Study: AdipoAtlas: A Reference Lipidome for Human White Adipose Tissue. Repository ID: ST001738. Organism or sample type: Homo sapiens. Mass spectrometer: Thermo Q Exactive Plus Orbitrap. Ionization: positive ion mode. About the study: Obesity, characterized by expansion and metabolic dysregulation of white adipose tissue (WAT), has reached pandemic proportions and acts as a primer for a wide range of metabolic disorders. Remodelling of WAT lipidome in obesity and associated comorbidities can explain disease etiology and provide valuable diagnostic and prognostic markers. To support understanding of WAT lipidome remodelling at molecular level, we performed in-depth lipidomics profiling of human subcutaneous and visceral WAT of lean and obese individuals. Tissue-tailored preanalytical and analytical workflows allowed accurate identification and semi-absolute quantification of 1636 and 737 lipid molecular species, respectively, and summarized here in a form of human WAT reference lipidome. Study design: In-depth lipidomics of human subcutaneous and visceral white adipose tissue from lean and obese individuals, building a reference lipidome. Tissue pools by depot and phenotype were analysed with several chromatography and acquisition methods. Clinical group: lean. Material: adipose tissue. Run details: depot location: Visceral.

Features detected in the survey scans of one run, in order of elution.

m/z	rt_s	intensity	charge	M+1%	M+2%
527.661	58	3.5e6	3	75	-
608.847	58	3.2e6	2	66	-
408.252	58	3.2e6	-	-	-
503.294	58	2.9e6	-	-	-
481.281	58	2.8e6	2	42	-
716.435	58	2.8e6	2	74	-
357.737	58	2.3e6	-	-	-
459.267	58	2.2e6	2	47	-
652.873	58	2.2e6	2	87	-
485.287	58	2.1e6	3	66	-
439.608	58	2.1e6	3	71	-
498.782	58	2.0e6	2	66	-
476.769	58	1.8e6	2	51	-
323.181	58	1.7e6	-	-	-
354.895	58	1.6e6	-	-	-
390.733	58	1.6e6	2	53	-
499.962	58	1.6e6	3	103	-
302.196	58	1.3e6	-	-	-
410.856	58	1.2e6	-	-	-
432.743	58	1.2e6	-	-	-
760.461	58	1.1e6	2	47	-
229.091	58	1.1e6	-	-	-
421.752	58	1.1e6	-	-	-
450.262	58	1.0e6	-	-	-
551.820	58	1.0e6	-	-	-
445.750	58	9.5e5	-	-	-
488.294	58	9.5e5	-	-	-
478.844	58	9.2e5	-	-	-
589.312	58	9.1e5	-	-	-
509.804	58	9.1e5	-	-	-
441.260	58	9.1e5	-	-	-
327.211	58	8.6e5	-	-	-
529.647	58	8.5e5	-	-	-
424.933	58	8.3e5	3	83	-
697.361	58	8.2e5	-	-	-
189.073	58	7.6e5	-	-	-
543.988	58	7.4e5	-	-	-
412.853	58	7.2e5	-	-	-
428.741	58	7.1e5	-	-	-
463.768	58	6.9e5	-	-	-
208.891	58	6.8e5	-	-	-
458.943	58	5.8e5	-	-	-
498.901	58	5.7e6	-	-	-
452.278	58	5.3e6	2	49	-
273.117	58	5.2e6	-	-	-
361.169	58	4.9e6	1	16	45
155.054	58	4.6e6	-	-	-
430.265	58	4.1e6	-	-	-
465.286	58	4.0e6	2	39	-
586.834	58	4.0e6	2	49	-
204.123	58	3.8e6	-	-	-
159.028	58	3.8e6	-	-	-
542.808	58	3.7e6	2	44	-
566.889	58	3.3e6	-	-	-
488.872	58	3.1e6	-	-	-
333.207	58	3.1e6	2	39	-
564.821	58	3.0e6	2	55	-
487.299	58	3.0e6	2	35	-
185.065	58	2.9e6	-	-	-
477.310	58	2.9e6	-	-	-
243.183	58	2.8e6	-	-	-
547.320	58	2.7e6	2	56	-
136.048	58	2.7e6	-	-	-
520.795	58	2.7e6	2	57	-
405.196	58	2.7e6	-	-	-
379.711	58	2.6e6	2	32	-
591.346	58	2.5e6	2	66	-
118.087	58	2.4e6	-	-	-
565.283	58	2.3e6	1	35	-
470.611	58	2.3e6	3	46	-
674.887	58	2.1e6	-	-	-
346.222	58	2.1e6	-	-	-
423.737	58	2.1e6	2	34	-
401.724	58	2.0e6	-	-	-
609.309	58	1.9e6	1	33	-
154.098	58	1.9e6	-	-	-
556.860	58	1.9e6	-	-	-
140.105	58	1.8e6	-	-	-
634.876	58	1.8e6	2	103	-
437.236	58	1.8e6	-	-	-
454.755	58	1.6e6	2	81	-
407.189	58	1.5e6	-	-	-
780.458	58	1.5e6	-	-	-
481.262	58	1.5e6	-	-	-
401.764	58	1.5e6	-	-	-
284.910	58	1.5e6	-	-	-
455.936	58	1.4e6	3	64	-
622.365	58	1.4e6	-	-	-
569.315	58	1.4e6	-	-	-
422.262	58	1.4e6	-	-	-
422.882	58	1.3e6	-	-	-
624.847	58	1.3e6	-	-	-
399.738	58	1.2e6	-	-	-
443.765	58	1.2e6	-	-	-
377.726	58	1.2e6	-	-	-
507.794	58	1.1e6	-	-	-
184.108	58	1.1e6	-	-	-
505.771	58	1.1e6	-	-	-
490.869	58	1.0e6	-	-	-
494.288	58	1.0e6	-	-	-
410.729	58	9.9e5	-	-	-
483.758	58	9.5e5	-	-	-
427.240	58	9.3e5	-	-	-
611.325	58	9.2e5	-	-	-
364.225	58	9.1e5	-	-	-
710.417	58	8.8e5	-	-	-
485.359	58	8.8e5	-	-	-
439.732	58	8.5e5	-	-	-
576.322	58	8.4e5	-	-	-
531.325	58	8.4e5	-	-	-
362.210	58	8.2e5	-	-	-
692.834	58	8.2e5	-	-	-
487.791	58	8.2e5	-	-	-
473.619	58	8.2e5	-	-	-
221.170	58	8.2e5	-	-	-
445.790	58	8.1e5	-	-	-
495.241	58	7.8e5	-	-	-
636.344	58	7.6e5	-	-	-
461.745	58	7.4e5	-	-	-
471.266	58	6.8e5	-	-	-
701.411	58	6.7e5	-	-	-
546.831	58	6.5e5	-	-	-
150.113	58	6.4e5	-	-	-
592.318	58	5.6e5	-	-	-
114.067	59	5.7e6	-	-	-
379.249	59	4.9e6	2	37	-
512.986	59	4.3e6	3	73	-
137.046	59	3.5e6	-	-	-
246.206	59	3.1e6	-	-	-
346.707	59	2.8e6	2	40	-
236.072	59	2.2e6	-	-	-
433.204	59	2.2e6	-	-	-
437.254	59	2.1e6	-	-	-
578.338	59	1.8e6	-	-	-
389.178	59	1.6e6	-	-	-
738.449	59	1.5e6	2	90	-
525.809	59	1.4e6	-	-	-
653.335	59	1.4e6	-	-	-
411.234	59	1.4e6	-	-	-
102.128	59	1.3e6	-	-	-
337.700	59	1.3e6	-	-	-
359.713	59	1.2e6	-	-	-
696.900	59	1.2e6	-	-	-
702.863	59	1.2e6	-	-	-
323.170	59	1.1e6	-	-	-
549.798	59	1.1e6	-	-	-
406.236	59	1.0e6	-	-	-
257.099	59	9.7e5	-	-	-
412.746	59	9.7e5	-	-	-
381.726	59	8.1e5	-	-	-
139.050	59	8.0e5	-	-	-
489.776	59	7.6e5	-	-	-
593.824	59	7.1e5	-	-	-
570.336	59	6.7e5	-	-	-
360.238	59	6.4e5	-	-	-
467.763	59	6.4e5	-	-	-
144.102	59	5.8e5	-	-	-
245.111	59	5.6e5	-	-	-
335.223	59	5.4e6	2	35	-
402.233	59	5.3e6	1	22	-
253.128	59	4.6e6	-	-	-
349.183	59	4.1e6	-	-	-
326.709	59	3.2e6	-	-	-
490.286	59	2.7e6	1	22	-
423.275	59	2.5e6	2	49	-
368.720	59	2.4e6	2	50	-
393.209	59	2.4e6	-	-	-
357.698	59	2.3e6	-	-	-
477.231	59	2.1e6	-	-	-
521.257	59	2.1e6	-	-	-
324.694	59	2.0e6	2	39	-
367.207	59	2.0e6	-	-	-
340.197	59	1.7e6	-	-	-
304.696	59	1.6e6	-	-	-
150.104	59	1.5e6	-	-	-
571.687	59	1.5e6	-	-	-
509.312	59	1.4e6	2	51	-
335.685	59	1.2e6	-	-	-
451.215	59	1.2e6	-	-	-
408.753	59	1.2e6	-	-	-
449.222	59	1.1e6	-	-	-
243.942	59	1.1e6	-	-	-
116.144	59	1.1e6	-	-	-
477.959	59	1.0e6	-	-	-
228.121	59	1.0e6	-	-	-
313.209	59	9.7e5	-	-	-
383.214	59	9.4e5	-	-	-
465.778	59	9.4e5	-	-	-
393.228	59	8.8e5	-	-	-
824.485	59	8.6e5	-	-	-
662.359	59	8.5e5	-	-	-
517.645	59	7.9e5	-	-	-
171.063	59	7.6e5	-	-	-
352.232	59	7.1e5	-	-	-
532.297	59	6.5e5	-	-	-
444.244	59	6.3e5	-	-	-
181.010	59	5.9e5	-	-	-
692.406	60	5.5e6	1	31	-
529.400	60	4.7e6	1	37	-
446.260	60	3.9e6	1	20	-
401.262	60	3.7e6	-	-	-
327.201	60	3.4e6	-	-	-
652.411	60	3.1e6	1	35	-
736.432	60	2.9e6	1	42	-
297.154	60	2.7e6	-	-	-
212.149	60	2.5e6	-	-	-
162.112	60	2.5e6	-	-	-
534.312	60	2.3e6	1	24	-
272.186	60	2.3e6	-	-	-
235.238	60	2.2e6	-	-	-
345.152	60	2.0e6	-	-	-
613.359	60	1.9e6	-	-	-
348.722	60	1.6e6	-	-	-
696.438	60	1.5e6	1	41	-
301.126	60	1.5e6	-	-	-
445.288	60	1.5e6	-	-	-
486.255	60	1.5e6	-	-	-
242.925	60	1.5e6	-	-	-
525.288	60	1.5e6	-	-	-
106.087	60	1.4e6	-	-	-
530.281	60	1.4e6	-	-	-
574.307	60	1.2e6	-	-	-
359.191	60	1.2e6	-	-	-
618.333	60	1.1e6	-	-	-
189.052	60	1.1e6	-	-	-
371.227	60	1.1e6	-	-	-
300.700	60	1.0e6	-	-	-
586.362	60	1.0e6	-	-	-
218.139	60	1.0e6	-	-	-
599.390	60	9.8e5	-	-	-
187.058	60	9.0e5	-	-	-
402.226	60	8.8e5	-	-	-
194.118	60	8.8e5	-	-	-
487.389	60	8.7e5	-	-	-
134.118	60	8.5e5	-	-	-
411.223	60	8.4e5	-	-	-
341.181	60	8.1e5	-	-	-
613.341	60	8.1e5	-	-	-
467.301	60	8.0e5	-	-	-
203.089	60	7.5e5	-	-	-
253.066	60	7.2e5	-	-	-
279.144	60	7.1e5	-	-	-
532.318	60	7.0e5	-	-	-
740.464	60	6.7e5	-	-	-
330.212	60	6.4e5	-	-	-
460.254	60	6.3e5	-	-	-
431.268	60	5.8e5	-	-	-
384.223	60	3.9e6	-	-	-
380.169	60	3.8e6	1	20	-
133.086	60	2.8e6	-	-	-
245.100	60	2.6e6	-	-	-
386.238	60	2.2e6	-	-	-
170.190	60	1.3e6	-	-	-
666.391	60	1.1e6	-	-	-
442.228	60	1.1e6	-	-	-
367.196	60	1.0e6	-	-	-
270.978	60	7.5e5	-	-	-
135.059	60	7.4e5	-	-	-
328.197	60	6.1e5	-	-	-
229.010	60	6.0e5	-	-	-
100.113	60	5.8e5	-	-	-
398.202	60	5.6e5	-	-	-
163.096	60	5.6e5	-	-	-
270.155	61	3.6e6	-	-	-
209.102	61	2.7e6	-	-	-
214.948	61	1.8e6	-	-	-
460.276	61	1.2e6	-	-	-
298.150	61	9.9e5	-	-	-
183.101	61	9.9e5	-	-	-
243.685	61	8.5e5	-	-	-
504.302	61	7.6e5	-	-	-
386.202	61	5.7e5	-	-	-
358.187	61	3.8e6	-	-	-
240.144	61	2.9e6	-	-	-
201.073	61	2.0e6	-	-	-
342.212	61	1.3e6	-	-	-
135.003	61	1.2e6	-	-	-
215.089	61	1.2e6	-	-	-
177.112	61	1.1e6	-	-	-
254.090	61	1.1e6	-	-	-
268.106	61	9.4e5	-	-	-
191.091	61	8.9e5	-	-	-
342.176	61	8.2e5	-	-	-
185.128	61	6.0e5	-	-	-
149.129	62	4.5e6	-	-	-
372.223	62	2.8e6	-	-	-
104.107	62	2.5e6	-	-	-
416.249	62	2.1e6	-	-	-
284.170	62	9.7e5	-	-	-
303.105	62	7.1e5	-	-	-
165.112	62	6.2e5	-	-	-
179.965	62	3.7e6	-	-	-
181.963	62	1.7e6	-	-	-
138.091	62	1.2e6	-	-	-
370.735	62	1.0e6	-	-	-
216.946	62	7.0e5	-	-	-
214.084	62	5.6e5	-	-	-
340.259	63	9.0e5	-	-	-
453.343	63	5.5e5	-	-	-
168.123	64	3.1e6	-	-	-
244.198	64	1.7e6	-	-	-
129.102	64	1.1e6	-	-	-
196.126	65	4.0e6	-	-	-
179.091	65	3.6e6	-	-	-
209.138	65	2.2e6	-	-	-
226.128	65	7.9e5	-	-	-
122.097	65	5.7e5	-	-	-
195.088	65	4.1e6	-	-	-
348.210	65	3.6e6	1	21	-
157.084	65	2.5e6	-	-	-
430.244	65	2.5e6	1	18	-
246.124	65	2.1e6	-	-	-
117.055	65	2.0e6	-	-	-
196.118	65	1.6e6	-	-	-
357.214	65	1.2e6	2	56	-
130.159	65	8.8e5	-	-	-
130.086	65	8.4e5	-	-	-
270.191	65	6.3e5	-	-	-
252.144	65	5.8e5	-	-	-
166.086	65	5.4e5	-	-	-
215.125	66	2.0e6	-	-	-
237.133	66	9.1e5	-	-	-
227.175	66	8.5e5	-	-	-
157.086	66	7.1e5	-	-	-
232.108	66	1.1e6	-	-	-
240.180	66	1.0e6	-	-	-
217.121	66	9.9e5	-	-	-
298.186	66	8.9e5	-	-	-
224.128	66	8.8e5	-	-	-
193.107	66	8.5e5	-	-	-
254.160	66	8.3e5	-	-	-
204.113	66	7.6e5	-	-	-
116.071	66	7.2e5	-	-	-
214.085	66	6.2e5	-	-	-
112.087	67	1.5e6	-	-	-
283.151	67	1.1e6	-	-	-
223.094	67	1.1e6	-	-	-
124.059	67	1.0e6	-	-	-
211.094	67	9.1e5	-	-	-
128.046	67	7.2e5	-	-	-
267.120	67	8.6e5	-	-	-
237.110	67	6.7e5	-	-	-
253.141	67	6.2e5	-	-	-
103.039	67	5.5e5	-	-	-
218.129	68	5.2e6	1	13	-
356.228	68	3.2e6	1	11	-
295.175	68	2.2e6	1	17	-
267.996	68	2.2e6	-	-	-
317.157	68	1.3e6	-	-	-
207.123	68	1.3e6	-	-	-
282.155	68	1.2e6	-	-	-
186.113	68	1.2e6	-	-	-
251.125	68	9.6e5	-	-	-
253.105	68	7.9e5	-	-	-
269.136	68	7.3e5	-	-	-
173.049	68	6.8e5	-	-	-
295.151	68	6.5e5	-	-	-
172.133	68	6.2e5	-	-	-
117.091	68	6.0e5	-	-	-
251.149	68	2.3e6	-	-	-
225.110	68	2.3e6	-	-	-
193.144	68	2.1e6	-	-	-
268.175	68	1.8e6	-	-	-
267.156	68	1.8e6	1	19	-
211.133	68	1.8e6	-	-	-
159.065	68	1.6e6	-	-	-
141.091	68	1.4e6	-	-	-
269.995	68	1.1e6	-	-	-
139.075	68	1.1e6	-	-	-
224.149	68	9.5e5	-	-	-
244.154	68	8.3e5	-	-	-
330.254	68	8.0e5	-	-	-
155.118	68	7.8e5	-	-	-
214.084	68	7.7e5	-	-	-
227.128	68	7.5e5	-	-	-
202.144	68	7.3e5	-	-	-
255.120	68	7.2e5	-	-	-
309.167	68	6.3e5	-	-	-
201.112	68	5.9e5	-	-	-
239.125	68	5.6e5	-	-	-
241.068	68	5.6e5	-	-	-
217.107	69	1.2e6	-	-	-
302.979	69	1.2e6	-	-	-
246.170	69	1.0e6	-	-	-
109.065	69	6.3e5	-	-	-
236.113	69	2.3e6	-	-	-
304.978	69	5.8e5	-	-	-
205.083	70	1.4e6	-	-	-
197.117	70	1.3e6	-	-	-
111.081	70	1.3e6	-	-	-
169.086	70	1.2e6	-	-	-
137.096	70	9.5e5	-	-	-
165.091	70	9.3e5	-	-	-
179.107	70	7.1e5	-	-	-
218.211	70	6.1e5	-	-	-
182.030	70	6.1e5	-	-	-
185.117	70	1.5e6	-	-	-
171.102	70	1.3e6	-	-	-
229.141	70	1.1e6	-	-	-
115.076	70	8.1e5	-	-	-
